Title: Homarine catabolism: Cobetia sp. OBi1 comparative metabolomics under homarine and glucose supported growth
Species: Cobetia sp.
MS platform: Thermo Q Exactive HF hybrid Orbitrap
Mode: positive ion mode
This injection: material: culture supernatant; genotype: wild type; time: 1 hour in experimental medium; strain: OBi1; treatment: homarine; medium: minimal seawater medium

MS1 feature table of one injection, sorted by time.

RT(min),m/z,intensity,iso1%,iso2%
11.34,143.049,6.4e4,-,-
11.34,221.017,3.1e4,-,-
11.34,109.102,2.1e4,-,-
11.36,210.073,1.9e4,-,-
11.36,211.057,1.9e4,-,-
11.37,100.076,2.1e5,-,-
11.37,70.041,2.2e4,-,-
11.40,102.056,7.1e4,-,-
11.42,140.037,2.6e4,-,-
11.42,219.098,2.5e4,-,-
11.42,123.081,2.5e4,-,-
11.42,72.045,2.4e4,-,-
11.42,192.025,1.9e4,-,-
11.43,152.082,2.2e4,-,-
11.45,252.083,2.9e4,-,-
11.45,131.054,1.9e4,-,-
11.46,60.058,2.2e5,-,-
11.46,64.017,2.0e5,-,-
11.48,103.051,9.7e4,-,-
11.48,73.077,8.5e4,-,-
11.48,179.064,2.2e4,-,-
11.53,76.040,2.0e5,-,-
11.53,132.077,9.9e4,-,-
11.53,246.243,2.1e4,-,-
11.54,175.108,7.0e4,-,-
11.54,358.202,2.2e4,-,-
11.56,75.101,1.5e5,-,-
11.56,180.062,5.6e4,-,-
11.56,158.081,4.9e4,-,-
11.56,106.053,3.5e4,-,-
11.56,125.045,2.3e4,-,-
11.56,216.113,2.0e4,-,-
11.57,117.066,9.7e4,-,-
11.57,113.060,1.9e4,-,-
11.59,360.149,4.2e4,-,-
11.59,87.045,3.7e4,-,-
11.59,135.077,2.1e4,-,-
11.59,134.097,1.9e4,-,-
11.61,86.061,1.8e5,-,-
11.61,278.995,1.1e5,-,-
